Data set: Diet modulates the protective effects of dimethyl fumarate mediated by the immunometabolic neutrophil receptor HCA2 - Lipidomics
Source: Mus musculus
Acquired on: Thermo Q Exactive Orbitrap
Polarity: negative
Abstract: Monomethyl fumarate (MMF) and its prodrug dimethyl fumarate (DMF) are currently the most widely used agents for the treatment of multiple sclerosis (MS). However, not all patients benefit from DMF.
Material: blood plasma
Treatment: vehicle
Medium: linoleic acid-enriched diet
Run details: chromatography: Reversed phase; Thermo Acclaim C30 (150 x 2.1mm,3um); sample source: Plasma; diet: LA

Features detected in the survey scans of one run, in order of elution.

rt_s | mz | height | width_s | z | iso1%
1181 | 834.852 | 6.4e4 | 63 | - | -
1181 | 888.884 | 6.3e4 | 52 | - | -
1181 | 836.891 | 6.1e4 | 55 | - | -
1181 | 780.880 | 5.8e4 | 51 | - | -
1181 | 905.067 | 5.6e4 | 57 | - | -
1181 | 687.894 | 5.4e4 | 30 | - | -
1181 | 1146.819 | 5.4e4 | 54 | - | -
1181 | 848.868 | 5.4e4 | 51 | - | -
1181 | 1200.791 | 5.0e4 | 48 | - | -
1181 | 758.873 | 4.9e4 | 93 | - | -
1181 | 690.885 | 4.8e4 | 49 | - | -
1181 | 877.842 | 4.8e4 | 117 | - | -
1181 | 798.849 | 4.5e4 | 15 | - | -
1181 | 740.849 | 4.3e4 | 25 | - | -
1181 | 973.054 | 4.2e4 | 48 | - | -
1184 | 942.855 | 1.9e5 | 52 | - | -
1184 | 1044.842 | 1.0e5 | 33 | 1 | 40
1184 | 1078.831 | 8.3e4 | 52 | 1 | 23
1184 | 902.841 | 5.9e4 | 54 | 1 | 26
1184 | 1054.784 | 5.3e4 | 51 | - | -
1184 | 782.917 | 4.9e4 | 93 | - | -
1184 | 850.906 | 4.8e4 | 90 | - | -
1184 | 1068.798 | 4.7e4 | 48 | - | -
1184 | 916.856 | 4.5e4 | 42 | - | -
1184 | 826.860 | 4.3e4 | 59 | - | -
1184 | 1038.816 | 4.2e4 | 34 | - | -
1184 | 920.806 | 4.2e4 | 51 | - | -
1184 | 755.882 | 4.0e4 | 74 | - | -
1184 | 918.893 | 4.0e4 | 93 | - | -
1184 | 986.880 | 3.9e4 | 36 | - | -
1184 | 984.846 | 3.8e4 | 42 | - | -
1187 | 1449.984 | 3.9e4 | 15 | 1 | 85
1194 | 533.533 | 1.6e5 | 11 | 1 | 37
1196 | 874.792 | 1.4e5 | 11 | - | -
1196 | 848.776 | 8.7e4 | 14 | 1 | 69
1196 | 994.825 | 6.1e4 | 14 | 1 | 86
1196 | 1020.839 | 5.0e4 | 38 | 1 | 64
1199 | 1092.907 | 2.8e5 | 13 | - | -
1199 | 1082.881 | 5.1e4 | 11 | 1 | 80
1199 | 976.847 | 4.9e4 | 21 | - | -
1199 | 1109.897 | 4.2e4 | 13 | 1 | 63
1202 | 1118.924 | 1.0e5 | 13 | - | -
1205 | 1066.893 | 1.3e5 | 10 | - | -
1205 | 1067.883 | 1.2e5 | 24 | 1 | 53
1205 | 1094.899 | 1.1e5 | 27 | - | -
1205 | 796.744 | 4.9e4 | 10 | - | -
1207 | 997.832 | 4.4e4 | 39 | - | -
1207 | 1046.857 | 4.3e4 | 31 | 1 | 76
1210 | 1187.898 | 5.4e4 | 24 | 1 | 66
1212 | 1119.910 | 1.6e5 | 29 | 1 | 73
1212 | 1451.995 | 4.3e4 | 29 | 1 | 107
1215 | 497.139 | 1.1e5 | 57 | - | -
1218 | 1080.904 | 9.5e4 | 14 | 1 | 83
1218 | 1002.852 | 9.0e4 | 11 | - | -
1223 | 1390.053 | 9.7e4 | 14 | 1 | 78
1223 | 769.090 | 7.4e4 | 76 | - | -
1223 | 972.866 | 4.7e4 | 66 | - | -
1223 | 551.917 | 4.4e4 | 35 | - | -
1223 | 662.870 | 4.2e4 | 27 | - | -
1226 | 978.852 | 5.4e5 | 11 | 1 | 67
1226 | 1120.937 | 2.5e5 | 11 | - | -
1226 | 902.820 | 1.3e5 | 17 | 1 | 66
1226 | 995.841 | 9.3e4 | 11 | - | -
1226 | 970.826 | 8.2e4 | 17 | 1 | 55
1226 | 969.828 | 7.5e4 | 14 | - | -
1226 | 793.866 | 7.1e4 | 22 | - | -
1226 | 1188.924 | 7.0e4 | 11 | - | -
1226 | 1110.911 | 5.7e4 | 17 | 1 | 83
1226 | 739.894 | 5.0e4 | 22 | - | -
1226 | 730.859 | 4.2e4 | 22 | - | -
1226 | 593.589 | 4.1e4 | 83 | 1 | 45
1226 | 595.861 | 4.1e4 | 22 | - | -
1228 | 928.837 | 3.5e5 | 22 | 1 | 40
1228 | 918.808 | 1.2e5 | 19 | 1 | 35
1228 | 636.830 | 4.9e4 | 25 | - | -
1228 | 852.818 | 4.6e4 | 22 | - | -
1228 | 850.903 | 4.1e4 | 25 | - | -
1231 | 954.851 | 2.5e5 | 14 | 1 | 60
1231 | 1094.922 | 2.2e5 | 9 | - | -
1231 | 952.837 | 2.1e5 | 11 | 1 | 66
1231 | 648.855 | 9.0e4 | 38 | - | -
1231 | 945.827 | 7.6e4 | 17 | 1 | 62
1231 | 837.077 | 6.6e4 | 27 | 1 | 35
1231 | 1427.996 | 5.9e4 | 22 | 1 | 70
1231 | 1107.908 | 5.6e4 | 30 | - | -
1231 | 944.817 | 5.4e4 | 17 | - | -
1231 | 1401.982 | 5.1e4 | 17 | 1 | 105
1231 | 1454.009 | 4.4e4 | 33 | 1 | 92
1231 | 904.876 | 4.2e4 | 19 | - | -
1234 | 876.803 | 1.5e5 | 14 | 1 | 68
1234 | 1597.833 | 5.8e4 | 14 | 1 | 84
1234 | 714.928 | 5.5e4 | 22 | - | -
1234 | 1024.859 | 5.0e4 | 27 | 1 | 42
1234 | 568.841 | 4.7e4 | 35 | - | -
1234 | 644.903 | 4.4e4 | 76 | - | -
1234 | 1665.824 | 4.1e4 | 14 | - | -
1237 | 1121.922 | 8.3e5 | 22 | 1 | 72
1237 | 1189.910 | 2.8e5 | 19 | 1 | 63
1237 | 1257.896 | 1.7e5 | 19 | 1 | 77
1237 | 1325.883 | 1.3e5 | 17 | 1 | 73
